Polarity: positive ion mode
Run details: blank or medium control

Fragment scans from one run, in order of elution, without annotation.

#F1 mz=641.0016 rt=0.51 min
{"peaks": {"252.9458": 187, "274.9668": 206, "290.0329": 174, "330.1096": 277, "351.9596": 174, "493.5991": 180, "518.9985": 174, "522.0061": 148, "562.0531": 303, "570.8282": 155, "601.9975": 348, "602.0253": 387, "602.0751": 213, "640.9985": 999}}

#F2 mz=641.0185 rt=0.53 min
{"peaks": {"229.9225": 197, "240.9298": 165, "252.9322": 212, "267.9499": 165, "331.3650": 189, "371.0232": 197, "397.0121": 220, "470.8452": 197, "520.0032": 299, "522.0103": 220, "539.9991": 165, "547.0313": 197, "601.8741": 260, "602.0244": 999}}

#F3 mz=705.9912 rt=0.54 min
{"peaks": {"191.9613": 61, "234.8985": 44, "468.8594": 48, "539.4666": 56, "542.8993": 44, "548.7905": 61, "572.2750": 50, "583.0220": 44, "602.0372": 46, "622.0053": 84, "631.0515": 54, "643.8918": 50, "644.0090": 999, "645.0076": 199}}

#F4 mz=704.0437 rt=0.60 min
{"peaks": {"297.9920": 68, "330.9252": 51, "383.8554": 55, "391.0344": 51, "455.9903": 45, "478.8510": 45, "567.4600": 63, "588.5317": 47, "602.0320": 80, "603.0207": 135, "622.0269": 96, "627.4083": 49, "644.0062": 999, "645.0263": 250}}

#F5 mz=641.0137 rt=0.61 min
{"peaks": {"158.9591": 618, "248.9818": 547, "265.9898": 452, "351.8444": 476, "448.8614": 761, "457.9406": 547, "489.0620": 999, "494.9395": 547, "517.9982": 547, "562.0092": 500, "565.9882": 476, "571.9913": 452, "602.0281": 976, "602.0950": 595}}

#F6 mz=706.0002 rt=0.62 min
{"peaks": {"102.9656": 40, "125.9925": 44, "169.0208": 48, "316.9405": 38, "348.8289": 53, "355.0001": 41, "393.9662": 46, "532.4327": 52, "622.0042": 53, "637.3533": 40, "641.0192": 45, "644.0090": 999, "645.0070": 112, "646.0158": 60}}

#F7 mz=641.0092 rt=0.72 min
{"peaks": {"247.9344": 121, "249.2478": 162, "409.9523": 127, "426.0272": 150, "430.0825": 139, "433.9965": 121, "436.0497": 121, "452.9469": 243, "460.9890": 139, "518.0075": 277, "582.0060": 225, "602.0245": 450, "622.0363": 167, "641.0068": 999}}

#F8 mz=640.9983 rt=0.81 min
{"peaks": {"181.9854": 282, "287.0162": 364, "307.7111": 388, "334.9693": 294, "389.7924": 306, "436.0461": 282, "440.2499": 505, "448.8810": 317, "452.9221": 364, "520.0074": 270, "530.4730": 352, "544.3104": 294, "583.4326": 341, "602.0281": 999}}

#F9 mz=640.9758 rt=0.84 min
{"peaks": {"132.9855": 231, "146.0038": 188, "243.9313": 188, "244.9253": 248, "266.9906": 239, "271.0637": 333, "341.3383": 299, "354.0205": 196, "476.0033": 248, "518.0246": 248, "602.0168": 999, "603.0128": 214, "621.0164": 214, "622.0164": 419}}

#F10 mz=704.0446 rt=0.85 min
{"peaks": {"302.9754": 35, "318.9890": 40, "356.8906": 31, "395.7378": 39, "539.9992": 48, "563.1823": 33, "566.8285": 35, "582.0040": 34, "587.8304": 35, "604.4620": 33, "622.0337": 44, "640.9944": 50, "644.0086": 999, "645.0146": 128}}

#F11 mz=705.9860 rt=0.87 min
{"peaks": {"84.9590": 31, "263.1801": 31, "319.9993": 31, "369.9959": 35, "413.9734": 37, "518.0061": 33, "546.8732": 31, "588.9254": 31, "602.0109": 92, "621.9728": 43, "622.0303": 44, "644.0123": 999, "645.0130": 240, "705.9757": 156}}

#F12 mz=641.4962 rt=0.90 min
{"peaks": {"182.9686": 354, "254.9356": 506, "308.6988": 468, "331.9544": 341, "383.8075": 354, "435.9818": 417, "497.9614": 367, "502.8834": 341, "518.3840": 455, "522.0254": 329, "583.4501": 303, "587.0991": 417, "602.0292": 999, "641.5039": 720}}

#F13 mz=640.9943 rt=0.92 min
{"peaks": {"167.9389": 162, "228.9532": 173, "232.9852": 173, "271.9882": 119, "318.0001": 184, "348.7385": 173, "393.1455": 151, "461.9345": 178, "462.8908": 113, "499.2924": 124, "527.3496": 124, "588.2621": 232, "602.0240": 448, "641.0002": 999}}

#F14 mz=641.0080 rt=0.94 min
{"peaks": {"131.0030": 376, "241.9577": 275, "246.9187": 229, "248.9756": 321, "266.9911": 220, "272.9248": 247, "318.9933": 229, "373.9708": 238, "405.8135": 238, "500.2059": 339, "564.0153": 220, "602.0214": 733, "619.9655": 257, "641.0012": 999}}

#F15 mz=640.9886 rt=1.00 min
{"peaks": {"208.9725": 146, "230.9749": 254, "256.9435": 159, "309.9895": 172, "313.9398": 184, "386.9036": 134, "393.9718": 146, "413.5085": 153, "414.9572": 235, "489.9555": 184, "535.8055": 165, "538.0027": 293, "602.0269": 999, "624.2221": 159}}

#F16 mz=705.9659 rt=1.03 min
{"peaks": {"227.9361": 35, "254.9282": 22, "304.9437": 23, "387.4428": 27, "419.9362": 20, "549.3459": 26, "583.0201": 20, "602.0349": 40, "622.0352": 26, "643.9234": 23, "644.0105": 999, "645.0181": 120, "646.0135": 44, "685.0288": 20}}

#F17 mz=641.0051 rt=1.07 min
{"peaks": {"188.0065": 112, "226.9152": 177, "293.9624": 127, "329.0155": 112, "331.8673": 112, "345.7884": 122, "382.8714": 142, "432.9677": 122, "455.9807": 112, "544.0368": 137, "602.0161": 492, "622.0167": 152, "630.9519": 152, "641.0006": 999}}

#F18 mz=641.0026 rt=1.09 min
{"peaks": {"176.9389": 92, "269.3148": 95, "309.9539": 62, "411.4523": 81, "444.1461": 73, "451.9554": 62, "490.8009": 76, "511.7946": 68, "558.4470": 65, "562.7776": 81, "582.0177": 70, "601.9976": 65, "620.1425": 79, "641.0020": 999}}

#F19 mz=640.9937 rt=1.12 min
{"peaks": {"125.9882": 104, "269.9373": 90, "304.9757": 87, "316.9615": 107, "409.9727": 97, "420.8826": 87, "455.9894": 127, "468.7917": 77, "518.0033": 94, "559.4307": 80, "567.9943": 80, "602.0258": 331, "621.9930": 150, "640.9998": 999}}

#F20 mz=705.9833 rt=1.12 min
{"peaks": {"287.3339": 97, "357.0364": 42, "405.8962": 42, "430.9229": 42, "448.7390": 44, "522.8924": 47, "545.0363": 55, "602.0276": 129, "618.2318": 53, "644.0095": 999, "644.0744": 91, "645.0203": 198, "646.0069": 176, "705.9741": 237}}

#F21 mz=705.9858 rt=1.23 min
{"peaks": {"84.0843": 45, "502.8649": 29, "547.9263": 36, "586.4189": 30, "602.0289": 43, "603.0214": 29, "640.7560": 25, "641.0038": 30, "641.5502": 30, "644.0136": 999, "644.0847": 26, "645.0158": 127, "646.0317": 28, "705.9892": 133}}

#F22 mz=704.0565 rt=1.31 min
{"peaks": {"80.9487": 49, "370.9174": 27, "396.1122": 29, "497.7782": 32, "540.8938": 28, "594.9368": 36, "602.0054": 40, "608.9161": 32, "622.0308": 65, "629.4990": 34, "644.0123": 999, "644.9760": 62, "645.0150": 110, "645.3269": 34}}

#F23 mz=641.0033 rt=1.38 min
{"peaks": {"123.9971": 117, "291.9421": 127, "302.9289": 133, "311.0052": 153, "506.8444": 117, "549.4786": 275, "557.8976": 122, "576.7733": 153, "582.0128": 153, "593.5674": 153, "601.9778": 143, "602.0211": 902, "603.0099": 214, "641.0029": 999}}

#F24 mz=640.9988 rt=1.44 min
{"peaks": {"244.9302": 112, "341.9566": 183, "425.8986": 162, "436.9700": 101, "452.9721": 152, "474.0514": 127, "517.9971": 112, "520.8043": 112, "542.0093": 107, "583.3782": 107, "602.0201": 355, "603.0406": 203, "622.0335": 147, "641.0029": 999}}

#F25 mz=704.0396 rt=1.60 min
{"peaks": {"80.9486": 38, "164.9560": 32, "385.8479": 36, "395.9638": 32, "553.9318": 45, "589.2412": 43, "602.0207": 52, "613.9407": 36, "616.3896": 64, "622.0156": 52, "623.0413": 39, "644.0101": 999, "645.0185": 194, "671.6724": 35}}

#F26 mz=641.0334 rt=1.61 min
{"peaks": {"245.9467": 212, "265.9961": 152, "268.9172": 238, "280.9170": 205, "479.9978": 132, "500.8875": 139, "508.4186": 165, "543.7928": 159, "582.0167": 218, "598.0147": 165, "599.9846": 152, "602.0265": 999, "603.0009": 146, "619.7081": 152}}

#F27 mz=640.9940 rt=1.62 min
{"peaks": {"187.0152": 130, "244.9360": 162, "245.9416": 130, "247.9470": 195, "290.9556": 136, "294.9943": 143, "332.9251": 188, "496.7840": 162, "512.4376": 162, "552.9272": 182, "561.9874": 188, "569.1754": 149, "602.0245": 895, "641.0011": 999}}

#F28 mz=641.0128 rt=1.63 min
{"peaks": {"245.9354": 178, "328.8857": 143, "459.9848": 143, "472.9312": 172, "482.9174": 161, "499.9991": 190, "509.4446": 184, "523.5764": 184, "551.8989": 155, "590.3253": 155, "601.9464": 178, "602.0285": 820, "603.0473": 226, "641.0046": 999}}

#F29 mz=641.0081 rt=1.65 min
{"peaks": {"191.0251": 103, "246.9198": 103, "309.1310": 92, "318.0048": 117, "322.8693": 107, "332.9601": 107, "455.8722": 100, "504.4251": 100, "517.9987": 100, "518.0326": 121, "602.0252": 356, "603.0072": 156, "622.0255": 103, "641.0009": 999}}

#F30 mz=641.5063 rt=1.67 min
{"peaks": {"164.9577": 160, "207.9534": 208, "223.9306": 153, "306.9927": 208, "423.9441": 173, "506.8207": 173, "550.4871": 153, "550.8881": 167, "557.9691": 167, "597.9747": 236, "602.0198": 999, "603.0314": 180, "619.9891": 173, "641.5051": 326}}

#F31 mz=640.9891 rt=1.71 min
{"peaks": {"99.0415": 177, "204.9747": 274, "228.9052": 201, "228.9769": 338, "230.9254": 217, "240.9825": 217, "289.9436": 177, "314.8345": 217, "315.0041": 177, "405.8620": 258, "439.9926": 234, "467.9354": 201, "602.0244": 999, "622.0145": 185}}

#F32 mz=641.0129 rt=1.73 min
{"peaks": {"245.9608": 343, "259.9333": 245, "266.9900": 255, "267.9735": 284, "296.9341": 235, "309.9485": 216, "333.9443": 274, "457.4882": 265, "517.9971": 216, "534.9516": 225, "538.0304": 255, "541.9958": 313, "602.0211": 999, "633.4379": 225}}

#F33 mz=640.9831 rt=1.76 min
{"peaks": {"229.9567": 323, "241.1498": 397, "316.9299": 338, "393.9019": 338, "421.8968": 382, "457.9885": 309, "469.9357": 323, "485.0234": 544, "502.4186": 441, "540.0234": 353, "597.0333": 367, "602.0222": 999, "603.0060": 353, "622.0273": 514}}

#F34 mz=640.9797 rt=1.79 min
{"peaks": {"381.0954": 203, "465.9259": 168, "480.7577": 147, "481.8804": 154, "486.9364": 258, "502.4662": 230, "552.8317": 154, "560.4565": 175, "582.0170": 314, "598.9158": 237, "602.0282": 999, "628.8508": 210, "630.9997": 223, "631.4972": 195}}

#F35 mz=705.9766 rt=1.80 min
{"peaks": {"331.9054": 35, "370.9225": 39, "533.1903": 44, "582.0397": 36, "608.1925": 38, "622.0394": 42, "633.4984": 35, "641.0237": 42, "644.0103": 999, "644.1765": 35, "645.0064": 160, "646.0176": 67, "662.0220": 41, "705.9735": 121}}

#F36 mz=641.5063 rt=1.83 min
{"peaks": {"254.8899": 353, "292.9833": 265, "322.3241": 304, "336.9541": 304, "375.9352": 225, "401.3252": 372, "430.8339": 265, "431.3117": 255, "540.0011": 392, "542.8932": 372, "562.0089": 265, "602.0262": 431, "603.0183": 255, "641.5029": 999}}

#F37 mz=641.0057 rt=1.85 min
{"peaks": {"225.9633": 183, "259.9329": 211, "260.0272": 238, "326.9362": 229, "331.9579": 284, "375.9648": 220, "405.9960": 247, "439.8585": 238, "452.8031": 183, "456.9079": 193, "530.7977": 211, "532.1619": 238, "545.2929": 211, "602.0121": 999}}

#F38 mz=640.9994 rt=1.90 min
{"peaks": {"209.9224": 169, "217.9140": 198, "276.0204": 257, "354.9051": 213, "393.9694": 184, "397.9690": 169, "398.8938": 257, "448.9445": 198, "540.9846": 198, "544.5269": 184, "582.0126": 360, "602.0215": 999, "603.0289": 235, "641.0000": 955}}

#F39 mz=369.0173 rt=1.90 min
{"peaks": {"187.0078": 908, "218.9548": 696, "225.9300": 817, "272.0872": 726, "309.2800": 817, "310.9272": 787, "317.7430": 817, "326.9612": 817, "328.9942": 787, "339.0197": 999, "344.3839": 817, "348.8686": 878, "355.3399": 817, "358.9939": 787}}

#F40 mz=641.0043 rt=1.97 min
{"peaks": {"225.1061": 258, "281.0146": 218, "316.9468": 185, "331.9663": 242, "339.9750": 201, "351.9676": 242, "413.0933": 234, "435.9705": 234, "562.0099": 451, "582.0425": 242, "594.1392": 185, "602.0086": 387, "622.0259": 226, "641.0013": 999}}

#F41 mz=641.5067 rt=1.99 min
{"peaks": {"248.9416": 435, "288.9449": 387, "424.8902": 387, "521.0043": 403, "544.8409": 403, "581.9906": 645, "602.0311": 934, "603.0299": 999, "603.8749": 516, "612.4578": 435, "619.9789": 387, "622.0191": 467, "630.9993": 532, "637.9622": 741}}

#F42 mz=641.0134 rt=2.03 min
{"peaks": {"236.9836": 175, "257.0180": 162, "310.9945": 194, "320.9664": 169, "455.9867": 156, "469.5409": 144, "511.4006": 162, "521.9200": 169, "541.1511": 169, "542.0023": 231, "562.0080": 300, "602.0232": 731, "602.0779": 169, "641.0056": 999}}

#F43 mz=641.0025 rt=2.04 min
{"peaks": {"232.9875": 186, "326.9872": 201, "329.9639": 201, "332.9380": 194, "373.9900": 194, "517.5807": 209, "517.9969": 306, "520.9941": 201, "540.0266": 231, "579.9708": 216, "602.0217": 679, "603.0272": 201, "636.0021": 194, "641.0043": 999}}

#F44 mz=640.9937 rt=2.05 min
{"peaks": {"246.9244": 137, "248.9143": 70, "294.9681": 70, "316.9452": 128, "425.7755": 96, "435.9800": 70, "455.9819": 67, "477.8238": 83, "535.9645": 77, "538.0403": 99, "558.3961": 70, "595.3339": 67, "602.0184": 351, "641.0004": 999}}

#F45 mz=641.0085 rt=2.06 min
{"peaks": {"167.9406": 178, "210.9406": 172, "331.9528": 172, "346.8766": 135, "349.9678": 147, "374.9344": 159, "388.7725": 245, "394.9653": 159, "501.9590": 135, "519.9949": 172, "582.0212": 306, "602.0183": 699, "617.9871": 202, "641.0056": 999}}

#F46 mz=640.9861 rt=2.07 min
{"peaks": {"218.0591": 222, "249.9017": 196, "270.0001": 188, "327.9997": 256, "394.4280": 282, "424.9308": 290, "518.0002": 478, "519.9974": 205, "522.4389": 256, "571.7878": 205, "574.9606": 222, "601.9728": 273, "602.0216": 999, "603.0204": 248}}

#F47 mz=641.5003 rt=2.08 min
{"peaks": {"157.0170": 163, "184.9312": 218, "313.9742": 139, "355.0171": 151, "370.4363": 163, "373.9569": 194, "465.8700": 157, "471.5184": 188, "503.2918": 139, "538.0168": 206, "544.8154": 188, "582.0198": 260, "602.0200": 508, "641.5056": 999}}

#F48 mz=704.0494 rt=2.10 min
{"peaks": {"296.9651": 35, "319.9681": 29, "390.0137": 36, "457.8189": 30, "481.3810": 39, "540.0096": 54, "614.8331": 27, "622.1235": 39, "641.0012": 51, "644.0099": 999, "644.9540": 30, "645.0159": 214, "645.4664": 43, "646.0051": 70}}

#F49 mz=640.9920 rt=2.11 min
{"peaks": {"207.0144": 294, "236.9933": 235, "272.9416": 323, "290.8891": 225, "292.9612": 333, "333.9364": 294, "336.9576": 313, "349.9794": 245, "393.9597": 245, "450.7960": 235, "486.8647": 255, "498.0194": 245, "518.0054": 333, "602.0228": 999}}

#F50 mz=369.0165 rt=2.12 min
{"peaks": {"186.9975": 562, "198.9850": 390, "217.9686": 624, "221.0164": 562, "227.0249": 421, "241.0376": 453, "247.9338": 999, "288.9780": 390, "316.9326": 421, "324.7309": 531, "324.9753": 437, "339.0028": 468, "349.0043": 796, "357.9990": 390}}

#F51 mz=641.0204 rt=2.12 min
{"peaks": {"246.9169": 138, "247.9427": 161, "348.7241": 110, "393.8317": 138, "412.0352": 110, "517.9907": 327, "520.0086": 180, "527.4756": 120, "556.7991": 120, "561.3021": 129, "561.9991": 115, "582.0170": 138, "602.0189": 999, "635.9646": 129}}

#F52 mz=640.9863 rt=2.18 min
{"peaks": {"247.9320": 560, "309.2064": 926, "357.9990": 804, "380.9034": 585, "411.9155": 609, "435.9841": 926, "543.0510": 707, "581.7897": 658, "582.0117": 999, "582.4720": 658, "602.0175": 902, "602.0648": 682, "611.3735": 634, "619.9641": 707}}

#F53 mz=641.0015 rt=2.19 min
{"peaks": {"125.9957": 127, "138.9865": 118, "246.9198": 188, "314.0265": 114, "321.8782": 105, "438.7625": 127, "518.0154": 110, "551.4274": 114, "571.9729": 114, "582.0125": 206, "602.0155": 447, "622.0190": 123, "622.0754": 110, "641.0096": 999}}

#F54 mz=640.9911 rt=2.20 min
{"peaks": {"183.9565": 145, "195.0157": 132, "224.9663": 159, "229.9234": 136, "290.9015": 123, "309.9460": 123, "370.9609": 150, "393.4484": 118, "464.1180": 127, "506.9753": 118, "599.9661": 127, "602.0179": 999, "602.0706": 150, "630.9931": 177}}

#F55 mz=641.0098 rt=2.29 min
{"peaks": {"206.9721": 207, "274.9948": 207, "285.9850": 215, "309.9467": 296, "435.9956": 185, "462.9908": 200, "479.9700": 237, "485.9701": 200, "521.0784": 170, "544.4836": 192, "602.0238": 651, "613.7014": 200, "637.9771": 281, "641.0074": 999}}

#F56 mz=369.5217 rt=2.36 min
{"peaks": {"141.0735": 632, "153.0150": 510, "198.0082": 510, "243.9420": 999, "245.9319": 571, "297.9925": 571, "311.9457": 632, "320.9880": 550, "321.1113": 591, "329.0035": 591, "338.7118": 775, "348.7451": 754, "357.6747": 571, "360.0033": 693}}

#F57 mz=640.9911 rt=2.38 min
{"peaks": {"189.9391": 465, "206.9712": 448, "212.9288": 586, "241.1036": 568, "248.9803": 431, "453.4496": 706, "493.9707": 465, "512.3582": 500, "525.9362": 551, "542.0082": 431, "562.0341": 534, "598.9951": 568, "602.0220": 999, "603.0186": 620}}

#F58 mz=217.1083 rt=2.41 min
{"peaks": {"151.9893": 64, "171.0398": 64, "172.9748": 86, "173.0804": 64, "185.0702": 89, "191.0578": 83, "191.9432": 64, "193.0090": 73, "204.0158": 89, "211.0114": 54, "211.1079": 64, "217.1068": 999}}

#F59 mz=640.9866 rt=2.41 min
{"peaks": {"143.9996": 228, "243.9422": 219, "248.9128": 406, "396.9684": 228, "457.9853": 195, "537.8959": 284, "538.0212": 203, "539.1366": 203, "562.0247": 195, "582.0167": 374, "584.8806": 260, "602.0153": 999, "621.9977": 219, "622.0338": 187}}

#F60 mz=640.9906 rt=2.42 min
{"peaks": {"83.0208": 125, "243.9165": 120, "289.9393": 114, "352.9523": 114, "370.9545": 114, "407.9349": 151, "409.3642": 156, "478.0192": 172, "521.0118": 130, "537.4382": 130, "554.4454": 130, "554.7545": 125, "602.0273": 999, "603.9333": 182}}

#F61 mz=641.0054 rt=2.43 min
{"peaks": {"229.9188": 68, "257.0918": 78, "290.9103": 63, "360.8449": 65, "382.3988": 81, "387.9259": 83, "442.1233": 63, "547.9636": 60, "582.0045": 88, "602.0135": 194, "603.8995": 70, "617.9637": 63, "639.0448": 63, "640.9987": 999}}

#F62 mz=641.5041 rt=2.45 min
{"peaks": {"290.9273": 317, "298.9569": 186, "327.0424": 186, "343.9608": 220, "389.0018": 282, "485.4201": 193, "551.9881": 200, "560.0195": 193, "562.0137": 262, "566.8698": 200, "582.0595": 255, "602.0244": 999, "603.0179": 627, "641.5076": 758}}

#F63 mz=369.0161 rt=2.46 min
{"peaks": {"227.9146": 708, "229.9229": 944, "237.9168": 490, "243.9442": 400, "245.9371": 509, "276.9875": 418, "309.9415": 490, "317.9695": 490, "338.9980": 999, "348.0087": 726, "349.0033": 454, "350.0130": 654, "355.9815": 636, "358.0084": 708}}

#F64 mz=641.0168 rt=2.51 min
{"peaks": {"207.9803": 158, "244.9766": 158, "246.9302": 214, "334.9737": 193, "421.9956": 255, "438.3867": 207, "521.9943": 186, "528.2838": 214, "537.3796": 172, "540.8671": 220, "555.1498": 200, "602.0190": 999, "617.9405": 186, "623.4995": 179}}

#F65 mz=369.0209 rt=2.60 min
{"peaks": {"149.0123": 540, "194.9088": 294, "246.9164": 306, "247.9346": 353, "272.9379": 306, "291.9378": 317, "297.9850": 329, "330.9811": 341, "339.0043": 694, "349.0065": 999, "350.0098": 317, "358.0085": 517, "360.0096": 588, "367.2221": 306}}

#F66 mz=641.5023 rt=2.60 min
{"peaks": {"242.9328": 261, "252.9278": 295, "270.9197": 409, "335.0441": 341, "354.9638": 375, "433.9980": 284, "443.9604": 397, "454.9995": 284, "461.9533": 318, "501.9896": 420, "583.0046": 352, "594.0226": 341, "602.0131": 999, "641.5028": 409}}

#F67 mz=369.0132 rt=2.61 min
{"peaks": {"112.9825": 295, "131.9618": 346, "211.0739": 295, "247.9394": 423, "274.8915": 461, "284.9139": 333, "303.0528": 359, "332.0351": 410, "340.0059": 320, "348.7429": 307, "352.0290": 307, "358.0119": 679, "359.2536": 563, "360.0122": 999}}

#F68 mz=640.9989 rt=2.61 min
{"peaks": {"255.9803": 189, "319.0252": 174, "352.0225": 242, "393.2396": 257, "401.0981": 242, "422.9577": 235, "582.0118": 250, "590.2448": 174, "599.8997": 174, "599.9624": 182, "602.0233": 674, "613.3759": 182, "622.0182": 348, "641.0029": 999}}

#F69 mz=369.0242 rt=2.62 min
{"peaks": {"180.0076": 539, "196.0728": 412, "212.9112": 491, "260.9532": 476, "288.9754": 460, "319.0207": 491, "327.9529": 571, "331.1436": 460, "337.2314": 428, "338.7278": 428, "348.0033": 428, "349.0268": 507, "360.0109": 999, "360.2627": 587}}

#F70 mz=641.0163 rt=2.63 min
{"peaks": {"184.0103": 215, "244.9274": 289, "256.9519": 207, "415.9680": 231, "455.1796": 240, "526.8683": 322, "544.8987": 207, "553.9932": 264, "555.4321": 256, "565.9269": 248, "593.3096": 314, "602.0250": 999, "617.9772": 305, "638.9520": 215}}

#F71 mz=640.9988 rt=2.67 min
{"peaks": {"254.9256": 238, "326.0223": 230, "338.8388": 189, "374.9291": 168, "419.8780": 147, "435.9799": 161, "481.9914": 147, "538.0049": 154, "582.0237": 272, "600.9563": 175, "602.0228": 573, "603.0220": 196, "617.9783": 224, "641.0003": 999}}

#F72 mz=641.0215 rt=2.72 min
{"peaks": {"203.0477": 109, "225.9298": 109, "247.9345": 181, "262.9661": 119, "297.9965": 119, "404.0125": 147, "496.8773": 114, "519.0084": 119, "543.0040": 143, "561.9995": 114, "573.4666": 143, "581.5449": 119, "602.0199": 999, "621.9821": 143}}

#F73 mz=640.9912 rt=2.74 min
{"peaks": {"212.9388": 79, "272.9510": 122, "274.9426": 103, "295.0473": 106, "375.0170": 79, "427.4204": 96, "458.1039": 116, "515.4181": 93, "519.0248": 93, "524.3634": 89, "602.0394": 228, "603.0187": 86, "619.9852": 89, "640.9979": 999}}

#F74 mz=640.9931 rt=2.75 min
{"peaks": {"212.9772": 138, "245.9327": 99, "266.0103": 158, "287.0926": 115, "351.9584": 170, "392.9357": 115, "436.0181": 118, "522.9904": 103, "542.0220": 107, "548.8798": 99, "573.8115": 111, "602.0142": 422, "634.9260": 111, "641.0013": 999}}

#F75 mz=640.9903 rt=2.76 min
{"peaks": {"165.9342": 276, "234.0065": 285, "271.9435": 447, "284.9668": 314, "288.9856": 276, "301.0705": 285, "316.9351": 266, "362.8642": 304, "436.0326": 352, "563.5935": 381, "602.0256": 999, "610.4302": 314, "622.0673": 438, "638.0532": 295}}

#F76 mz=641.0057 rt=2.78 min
{"peaks": {"229.0004": 183, "238.9823": 221, "246.9207": 228, "292.1099": 190, "418.3457": 177, "489.0126": 190, "492.2614": 253, "540.0070": 234, "574.9105": 215, "602.0232": 999, "603.0529": 285, "622.0149": 266, "637.9758": 272, "641.0082": 778}}

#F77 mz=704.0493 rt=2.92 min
{"peaks": {"212.9129": 39, "229.9635": 35, "392.0223": 86, "400.0724": 38, "412.9005": 46, "526.9370": 35, "562.0214": 38, "564.8353": 34, "571.3472": 34, "622.0201": 46, "623.0361": 55, "644.0087": 999, "645.0085": 230, "701.3848": 34}}

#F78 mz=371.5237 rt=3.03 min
{"peaks": {"185.9487": 548, "205.0777": 666, "260.9634": 588, "289.9473": 764, "310.2010": 607, "331.9539": 783, "333.9802": 627, "340.0074": 725, "344.4026": 627, "348.7516": 627, "348.7959": 803, "354.0532": 568, "358.0154": 999, "360.0117": 881}}

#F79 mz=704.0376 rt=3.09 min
{"peaks": {"188.9585": 74, "246.9899": 64, "262.9724": 74, "350.0022": 82, "389.9629": 69, "461.4157": 80, "556.0407": 62, "591.7928": 59, "602.0229": 126, "622.0351": 231, "644.0042": 999, "644.0789": 100, "645.0175": 157, "650.0197": 72}}

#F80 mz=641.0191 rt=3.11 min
{"peaks": {"170.9190": 405, "185.9599": 378, "247.9312": 742, "309.9504": 351, "315.9834": 459, "325.9157": 419, "328.1931": 432, "363.4403": 486, "382.9645": 392, "557.9631": 378, "582.0148": 378, "583.0619": 446, "593.5447": 365, "602.0185": 999}}

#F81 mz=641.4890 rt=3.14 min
{"peaks": {"207.9505": 175, "270.8365": 145, "285.9542": 151, "287.9506": 182, "333.9532": 188, "350.1285": 194, "353.9563": 260, "398.4043": 145, "408.7876": 151, "414.9053": 212, "455.9975": 248, "521.9741": 169, "597.9485": 200, "602.0261": 999}}

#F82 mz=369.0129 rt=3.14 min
{"peaks": {"157.0042": 755, "188.9393": 555, "206.9288": 621, "243.9453": 511, "247.9315": 910, "285.0146": 511, "316.9882": 599, "327.9604": 999, "331.9590": 511, "333.9543": 644, "349.0100": 533, "357.0165": 755, "358.0154": 955, "361.1672": 511}}

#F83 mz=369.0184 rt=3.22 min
{"peaks": {"163.0086": 391, "170.9800": 405, "210.1976": 420, "235.0820": 652, "247.9296": 420, "265.9750": 405, "271.9321": 622, "292.1722": 405, "298.7333": 405, "328.6870": 463, "348.0092": 391, "349.0003": 999, "357.3897": 463, "358.0130": 405}}

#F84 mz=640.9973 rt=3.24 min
{"peaks": {"144.0063": 86, "210.9514": 82, "222.9399": 82, "247.9200": 82, "268.9544": 86, "296.0841": 110, "316.9424": 89, "393.9935": 96, "540.0258": 103, "577.4953": 120, "602.0258": 414, "603.0266": 110, "622.0243": 96, "640.9995": 999}}

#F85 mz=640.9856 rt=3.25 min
{"peaks": {"123.0488": 304, "183.9583": 285, "273.0333": 352, "348.8610": 247, "425.5094": 342, "458.9786": 257, "463.8892": 257, "464.2612": 219, "519.0198": 247, "541.9900": 342, "544.8234": 285, "557.4827": 219, "562.0148": 514, "602.0187": 999}}

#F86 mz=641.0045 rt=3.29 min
{"peaks": {"269.9917": 182, "340.9146": 175, "349.0297": 241, "402.8603": 292, "420.9079": 248, "428.8400": 241, "489.9952": 292, "518.0113": 503, "519.0154": 197, "540.0062": 226, "582.0128": 445, "599.0948": 197, "602.0165": 423, "641.0012": 999}}

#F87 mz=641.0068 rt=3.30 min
{"peaks": {"167.9409": 226, "197.0488": 157, "290.1327": 185, "332.9370": 171, "361.1063": 164, "377.9659": 185, "393.9697": 157, "397.9775": 192, "493.9959": 192, "562.0019": 178, "602.0263": 431, "622.0232": 212, "633.7026": 157, "640.9985": 999}}

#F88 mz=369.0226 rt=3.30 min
{"peaks": {"137.0478": 534, "223.9393": 396, "238.0399": 396, "247.9339": 534, "247.9975": 551, "273.1416": 413, "276.9775": 465, "294.9661": 431, "307.1269": 723, "340.8805": 999, "349.0005": 861, "353.0055": 689, "356.1075": 413, "360.0081": 413}}

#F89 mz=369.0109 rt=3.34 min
{"peaks": {"117.0915": 739, "247.9348": 819, "265.0236": 659, "271.9330": 579, "307.9793": 679, "309.2099": 519, "313.9473": 539, "318.7400": 559, "325.1054": 559, "346.9445": 559, "349.0045": 999, "351.0079": 579, "354.9467": 659, "360.0033": 519}}

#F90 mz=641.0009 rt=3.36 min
{"peaks": {"200.9837": 343, "267.9442": 232, "279.9451": 282, "355.8849": 252, "425.1120": 232, "449.8563": 293, "496.9701": 293, "498.3907": 262, "542.0034": 333, "581.9929": 282, "602.0233": 999, "617.9870": 293, "622.0298": 293, "641.0059": 939}}

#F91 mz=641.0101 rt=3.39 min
{"peaks": {"228.9751": 319, "259.0249": 257, "305.0415": 350, "314.9050": 340, "344.9955": 268, "413.3949": 340, "500.0283": 371, "521.0056": 330, "528.0386": 340, "537.0424": 319, "562.0096": 299, "564.8019": 309, "597.0422": 278, "602.0132": 999}}
